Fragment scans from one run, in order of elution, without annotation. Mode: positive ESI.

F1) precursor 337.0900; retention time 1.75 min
**dominant (50-100%)** 146.045 / 226.945 / 260.707 / 273.109 / 312.917 / 335.229
**major (15-50%)** 216.083

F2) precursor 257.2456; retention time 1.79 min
**dominant (50-100%)** 125.098 / 153.128 / 177.169 / 212.038 / 237.235 / 257.249
**major (15-50%)** 108.997 / 138.975 / 142.018 / 145.130 / 169.974 / 190.026 / 198.080 / 200.073 / 205.995 / 215.194 / 229.226 / 236.944 / 238.229 / 239.158 / 255.091

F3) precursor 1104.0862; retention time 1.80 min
**dominant (50-100%)** 183.100 / 184.099 / 944.994
**major (15-50%)** 161.023 / 165.102 / 181.079 / 366.146 / 547.932 / 569.212 / 777.826 / 934.035 / 943.982 / 993.682
**minor (4-15%)** 183.161

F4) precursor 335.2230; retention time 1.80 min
**dominant (50-100%)** 150.061 / 151.062 / 151.101 / 215.194 / 261.074 / 296.187 / 333.165
**major (15-50%)** 205.053 / 264.015 / 335.225

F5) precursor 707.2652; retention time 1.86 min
**dominant (50-100%)** 365.131 / 416.876 / 522.152 / 547.620 / 605.281
**major (15-50%)** 193.089 / 271.292 / 333.024 / 337.118 / 339.224 / 365.191 / 375.938 / 401.241 / 414.348 / 425.092 / 463.004 / 475.233 / 485.550 / 555.477 / 561.805 / 574.967 / 579.990 / 604.131 / 619.005 / 631.072 / 660.246 / 693.871 / 705.480

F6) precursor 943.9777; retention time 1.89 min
**dominant (50-100%)** 943.987
**major (15-50%)** 308.154 / 742.792
**minor (4-15%)** 429.197 / 441.005 / 441.122 / 442.025 / 545.856 / 597.369 / 692.425 / 736.070 / 743.074 / 767.552 / 792.925 / 818.939 / 839.088 / 855.227 / 875.220 / 910.066 / 916.291 / 933.074 / 939.206

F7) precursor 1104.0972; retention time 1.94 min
**dominant (50-100%)** 183.099 / 943.982
**major (15-50%)** 172.054 / 181.093 / 183.061 / 184.094 / 196.244 / 377.193 / 553.959 / 653.859 / 777.016 / 905.455 / 949.053
**minor (4-15%)** 821.003 / 839.446

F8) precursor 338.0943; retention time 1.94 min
**dominant (50-100%)** 122.125 / 222.927 / 244.902 / 253.020 / 292.274 / 293.167 / 296.122 / 297.191 / 313.206 / 321.060 / 321.199 / 336.068
**major (15-50%)** 285.098 / 296.842

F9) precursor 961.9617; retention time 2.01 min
**dominant (50-100%)** 959.967
**major (15-50%)** 653.264 / 771.357 / 784.525 / 789.108 / 829.970 / 862.853 / 870.311 / 912.434 / 961.975
**minor (4-15%)** 711.186 / 778.221 / 892.809 / 909.484 / 930.104 / 948.710 / 957.941 / 960.326

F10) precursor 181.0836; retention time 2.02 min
**dominant (50-100%)** 97.966 / 141.957
**major (15-50%)** 128.935 / 159.974 / 161.056 / 179.068

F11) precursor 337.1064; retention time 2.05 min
**dominant (50-100%)** 337.103
**minor (4-15%)** 119.022 / 194.921 / 207.922 / 258.952 / 290.956 / 292.070 / 293.177 / 296.907 / 311.198 / 335.185
**trace (0-4%)** 127.066 / 142.937 / 165.133 / 247.043

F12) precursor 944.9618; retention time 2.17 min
**dominant (50-100%)** 232.055 / 482.087 / 565.325 / 642.792 / 647.058 / 696.885 / 716.365 / 716.536 / 717.383 / 722.387 / 728.434 / 761.170 / 772.684 / 784.954 / 878.728 / 916.105
**major (15-50%)** 344.959 / 421.077 / 927.114 / 935.399
**minor (4-15%)** 746.426

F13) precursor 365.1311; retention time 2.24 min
**dominant (50-100%)** 365.135
**minor (4-15%)** 120.077 / 151.895 / 197.903 / 243.096 / 251.158 / 261.058 / 268.115 / 271.024 / 302.977 / 315.344 / 323.934 / 324.109 / 324.744 / 338.055 / 343.751

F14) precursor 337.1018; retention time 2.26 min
**dominant (50-100%)** 337.103
**minor (4-15%)** 121.150 / 123.046 / 132.957 / 169.015 / 197.033 / 197.914 / 199.025 / 213.111 / 216.097 / 225.113 / 230.778 / 240.928 / 254.015 / 283.923 / 298.844 / 298.951 / 303.303 / 314.140 / 322.138 / 325.250 / 332.679 / 335.179

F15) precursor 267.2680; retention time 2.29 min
**dominant (50-100%)** 153.124 / 183.973 / 207.097 / 208.954 / 209.118 / 215.147 / 233.218 / 245.045 / 251.998

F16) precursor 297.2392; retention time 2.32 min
**dominant (50-100%)** 239.241 / 257.245
**major (15-50%)** 95.085 / 240.904 / 248.017 / 251.231 / 255.222 / 257.271 / 258.255 / 275.264 / 295.120 / 295.225
**minor (4-15%)** 230.944

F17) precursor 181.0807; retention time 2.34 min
**dominant (50-100%)** 97.964 / 141.959
**major (15-50%)** 105.030 / 113.963 / 139.964 / 140.955 / 142.952 / 159.967 / 163.081 / 181.079

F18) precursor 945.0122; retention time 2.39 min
**dominant (50-100%)** 366.943 / 495.025 / 523.372 / 529.555 / 657.391 / 701.901 / 873.873 / 910.169 / 941.978
**major (15-50%)** 239.066 / 360.997 / 420.341 / 475.172 / 558.065 / 629.798 / 630.138 / 694.989 / 795.933 / 872.003 / 896.732 / 927.199 / 931.069 / 943.176

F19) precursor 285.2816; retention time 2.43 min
**dominant (50-100%)** 285.282
**major (15-50%)** 105.077 / 135.116 / 155.185 / 169.101 / 181.160 / 198.021 / 215.206 / 235.827 / 239.137 / 244.943 / 246.065 / 251.133 / 258.892 / 258.914 / 272.179 / 283.119 / 283.158
**minor (4-15%)** 132.112 / 164.010 / 247.153

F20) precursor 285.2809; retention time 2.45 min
**dominant (50-100%)** 111.117 / 203.989 / 239.004 / 267.044 / 268.282 / 270.097 / 283.116 / 283.153
**major (15-50%)** 148.070 / 183.088 / 242.981 / 250.916 / 265.122
**minor (4-15%)** 155.021 / 245.182

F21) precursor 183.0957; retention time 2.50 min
**dominant (50-100%)** 141.959 / 181.079
**major (15-50%)** 95.978 / 97.969 / 113.961 / 123.077 / 141.002 / 159.967 / 160.970 / 162.007 / 163.142 / 165.008 / 166.094
**minor (4-15%)** 142.957 / 150.927

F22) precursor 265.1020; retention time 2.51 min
**dominant (50-100%)** 93.069 / 153.052 / 181.096 / 209.832 / 212.958 / 221.064 / 225.218 / 230.077 / 237.165 / 244.993 / 252.957 / 263.130

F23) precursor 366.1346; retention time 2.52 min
**dominant (50-100%)** 366.139
**major (15-50%)** 110.037 / 117.089 / 198.209 / 224.123 / 234.923 / 260.306 / 290.189 / 295.184 / 295.793 / 305.167 / 318.935 / 324.160 / 324.238 / 325.009 / 326.342 / 327.062 / 332.273 / 339.231 / 348.019
**minor (4-15%)** 130.995 / 197.098 / 197.221

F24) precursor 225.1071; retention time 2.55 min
**dominant (50-100%)** 225.110
**major (15-50%)** 112.876 / 140.962 / 151.089 / 187.022 / 190.064 / 191.144 / 191.180 / 207.105 / 223.093 / 223.135

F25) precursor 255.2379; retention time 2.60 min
**dominant (50-100%)** 121.065 / 149.133 / 163.149 / 170.954 / 173.978 / 195.091 / 200.928 / 219.204 / 253.147

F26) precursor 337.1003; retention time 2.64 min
**dominant (50-100%)** 337.103
**major (15-50%)** 187.058 / 224.102
**minor (4-15%)** 81.073 / 203.021 / 208.776 / 251.973 / 281.100 / 293.092 / 304.139 / 314.133 / 335.149 / 335.190

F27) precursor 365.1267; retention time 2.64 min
**dominant (50-100%)** 167.065 / 208.040 / 216.021 / 256.741 / 260.027 / 266.083 / 299.151 / 319.113 / 324.744 / 344.671 / 363.201
**major (15-50%)** 136.825 / 259.119 / 346.996

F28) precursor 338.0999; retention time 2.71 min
**dominant (50-100%)** 108.033 / 163.019 / 179.079 / 205.926 / 257.248 / 291.023 / 303.323 / 336.162
**major (15-50%)** 308.905

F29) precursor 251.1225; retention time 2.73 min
**dominant (50-100%)** 190.960 / 206.101 / 207.208 / 208.088 / 212.081 / 216.938 / 221.049 / 234.143 / 236.203 / 241.058
**major (15-50%)** 125.070 / 128.962 / 151.145 / 249.103

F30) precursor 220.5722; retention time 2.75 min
**dominant (50-100%)** 104.957 / 159.077 / 187.927 / 205.125 / 216.964 / 219.062
**minor (4-15%)** 110.907 / 184.875

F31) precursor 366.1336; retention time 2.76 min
**dominant (50-100%)** 115.075 / 126.994 / 181.050 / 182.061 / 227.074 / 257.156 / 265.139 / 266.960 / 267.051 / 284.316 / 301.064 / 329.265 / 354.053 / 360.883
**major (15-50%)** 115.060 / 167.070 / 202.032

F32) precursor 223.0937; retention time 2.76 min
**dominant (50-100%)** 99.967 / 123.009 / 162.007 / 176.997 / 184.913 / 184.957 / 204.034 / 205.085 / 221.074
**major (15-50%)** 157.062 / 186.987 / 208.112
**minor (4-15%)** 84.024

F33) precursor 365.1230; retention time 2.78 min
**dominant (50-100%)** 138.061 / 141.109 / 150.095 / 150.971 / 155.053 / 167.080 / 184.054 / 185.087 / 187.063 / 190.822 / 211.149 / 212.081 / 241.804 / 243.099 / 257.070 / 268.127 / 299.185 / 311.995 / 316.101 / 328.038 / 341.736 / 346.092 / 346.144 / 348.179 / 362.985 / 363.228
**major (15-50%)** 113.972 / 301.057

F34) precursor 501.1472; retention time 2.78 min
**dominant (50-100%)** 107.967 / 137.064 / 177.108 / 288.199 / 295.229 / 351.926 / 360.653 / 362.091 / 427.830 / 480.236
**major (15-50%)** 286.158 / 287.888 / 485.476 / 498.126
**minor (4-15%)** 221.221

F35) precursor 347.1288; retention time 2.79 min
**dominant (50-100%)** 185.082
**major (15-50%)** 95.011 / 121.067 / 153.062 / 165.059 / 181.018 / 181.085 / 185.119 / 186.091 / 193.050 / 195.102 / 223.111 / 226.097 / 231.095 / 233.066 / 252.100 / 253.075 / 293.124 / 295.872 / 296.160 / 302.087 / 308.266 / 311.124 / 315.168 / 316.094 / 327.206 / 328.204 / 345.163

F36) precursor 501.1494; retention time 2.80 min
**dominant (50-100%)** 501.156
**major (15-50%)** 198.125 / 381.069
**minor (4-15%)** 137.057 / 177.100 / 199.053 / 214.894 / 237.094 / 239.029 / 252.014 / 261.106 / 265.041 / 283.153 / 296.009 / 298.992 / 314.087 / 343.113 / 365.142 / 373.096 / 395.707 / 399.135 / 406.261 / 411.166 / 413.122 / 413.352 / 426.070 / 453.061 / 485.257

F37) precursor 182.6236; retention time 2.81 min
**dominant (50-100%)** 127.046 / 141.958
**major (15-50%)** 97.971 / 110.037 / 113.965 / 125.066 / 136.950 / 139.969 / 141.000 / 142.973 / 153.052 / 154.061 / 165.092 / 181.077

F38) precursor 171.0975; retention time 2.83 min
**dominant (50-100%)** 171.099
**major (15-50%)** 107.088 / 113.058 / 132.006 / 134.941 / 135.082 / 141.118 / 143.109 / 153.087 / 169.049
**minor (4-15%)** 123.044

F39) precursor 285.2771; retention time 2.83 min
**dominant (50-100%)** 238.144 / 283.155
**major (15-50%)** 112.859 / 115.073 / 115.843 / 131.082 / 142.018 / 155.063 / 170.896 / 210.083 / 241.030 / 243.229 / 250.144 / 251.089 / 268.259 / 277.080 / 279.907 / 283.113
**minor (4-15%)** 177.081 / 222.891

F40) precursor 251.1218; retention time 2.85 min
**dominant (50-100%)** 135.079 / 182.779 / 185.051 / 207.114 / 232.999 / 246.793 / 249.105 / 251.124
**major (15-50%)** 107.061 / 120.090 / 163.075 / 191.064 / 194.058 / 197.078 / 228.052
**minor (4-15%)** 155.906

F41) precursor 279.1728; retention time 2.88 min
**dominant (50-100%)** 214.051 / 250.065 / 259.068
**major (15-50%)** 121.842 / 176.981 / 183.075 / 203.174 / 219.051 / 256.275 / 268.070 / 277.077
**minor (4-15%)** 237.140 / 277.193

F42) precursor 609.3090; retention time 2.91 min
**dominant (50-100%)** 609.314
**major (15-50%)** 185.084 / 195.083 / 243.108 / 255.066 / 267.126 / 268.125 / 277.160 / 281.120 / 289.159 / 293.160 / 309.091 / 323.146 / 338.108 / 366.139 / 384.328 / 395.133 / 401.194 / 414.032 / 421.166 / 452.160 / 491.225 / 513.200 / 514.151 / 566.585 / 569.080 / 606.154 / 607.154

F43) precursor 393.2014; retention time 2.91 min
**dominant (50-100%)** 175.145 / 192.103 / 221.082 / 227.131 / 259.071 / 262.136 / 277.067 / 278.125 / 284.111 / 295.130 / 313.160 / 327.184 / 332.120 / 347.192 / 391.179
**major (15-50%)** 153.967 / 162.931 / 167.044 / 264.138 / 271.188 / 279.095 / 297.099 / 299.053 / 325.171 / 353.196 / 354.417 / 370.206 / 379.427

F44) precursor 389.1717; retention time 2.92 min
**dominant (50-100%)** 95.052 / 113.072 / 124.077 / 149.094 / 199.070 / 207.145 / 216.991 / 219.098 / 223.037 / 227.089 / 259.055 / 265.093 / 361.114 / 371.231
**major (15-50%)** 133.918 / 198.024 / 229.793 / 271.135 / 322.095 / 345.248
**minor (4-15%)** 380.983

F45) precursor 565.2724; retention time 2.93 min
**dominant (50-100%)** 115.088 / 167.948 / 186.008 / 211.884 / 243.155 / 251.129 / 253.143 / 255.053 / 389.036 / 496.115 / 517.103 / 548.021 / 563.139
**major (15-50%)** 112.986 / 165.978 / 167.065 / 194.095 / 211.022 / 265.051 / 333.111 / 341.159 / 365.139 / 377.240 / 465.156 / 501.151 / 502.141 / 525.131 / 534.104

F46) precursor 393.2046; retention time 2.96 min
**dominant (50-100%)** 393.207
**major (15-50%)** 149.018 / 187.039 / 189.086 / 210.121 / 259.058 / 282.069 / 327.162 / 334.188 / 348.101 / 352.082 / 391.182 / 391.289
**minor (4-15%)** 110.970 / 167.047 / 222.775 / 259.090 / 259.132 / 262.033 / 281.130 / 306.051 / 307.145 / 307.199 / 308.790 / 337.968 / 369.954 / 370.206 / 373.146

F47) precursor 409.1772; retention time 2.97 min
**dominant (50-100%)** 409.182
**major (15-50%)** 208.939 / 223.096 / 224.031 / 245.064 / 249.116 / 251.130 / 265.142 / 268.067 / 276.150 / 278.161 / 279.314 / 281.137 / 293.078 / 323.143 / 353.129 / 363.129 / 364.119 / 368.947 / 369.196 / 375.252 / 390.164 / 391.196 / 392.081 / 393.157 / 404.229 / 406.766 / 407.180

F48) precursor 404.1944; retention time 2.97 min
**dominant (50-100%)** 176.090 / 207.096 / 209.144 / 231.056 / 233.078 / 235.024 / 235.067 / 259.065 / 274.136 / 284.109 / 286.104 / 289.322 / 305.160 / 307.103 / 307.271 / 312.984 / 339.092 / 346.136 / 347.122 / 369.154 / 371.103 / 379.137 / 393.205 / 393.691 / 393.717 / 401.689 / 402.131 / 402.683

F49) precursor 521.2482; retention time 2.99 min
**dominant (50-100%)** 521.255
**major (15-50%)** 459.123 / 489.982
**minor (4-15%)** 199.095 / 225.741 / 241.129 / 251.064 / 251.125 / 267.149 / 319.223 / 323.111 / 336.977 / 371.195 / 407.381 / 411.186 / 431.738 / 447.095 / 482.433 / 489.493 / 491.004 / 496.244 / 503.306 / 507.516 / 508.010 / 511.925 / 512.289 / 518.484 / 519.136

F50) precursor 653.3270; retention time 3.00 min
**dominant (50-100%)** 653.334
**major (15-50%)** 99.045 / 131.071 / 205.057 / 269.130 / 289.904 / 307.152 / 311.131 / 326.141 / 337.113 / 338.105 / 339.138 / 344.084 / 365.139 / 371.168 / 406.149 / 409.169 / 410.202 / 471.086 / 501.209 / 533.111 / 535.057 / 595.183 / 625.326 / 639.259 / 650.216 / 650.708 / 651.247

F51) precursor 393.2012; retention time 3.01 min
**dominant (50-100%)** 136.074 / 149.026 / 156.950 / 168.036 / 171.120 / 187.099 / 210.046 / 249.072 / 262.130 / 273.030 / 294.303 / 305.028 / 312.175 / 340.303 / 357.891 / 364.944 / 371.832 / 391.207
**major (15-50%)** 200.062 / 207.977 / 209.069 / 281.140 / 365.024 / 388.664

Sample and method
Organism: Homo sapiens
Acquired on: maXis
Study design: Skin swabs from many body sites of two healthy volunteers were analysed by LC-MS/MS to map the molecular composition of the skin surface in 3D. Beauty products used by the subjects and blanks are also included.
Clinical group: healthy
Extract: ethanol-water (1:1)
Method: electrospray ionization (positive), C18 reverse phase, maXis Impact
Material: skin swab
Title: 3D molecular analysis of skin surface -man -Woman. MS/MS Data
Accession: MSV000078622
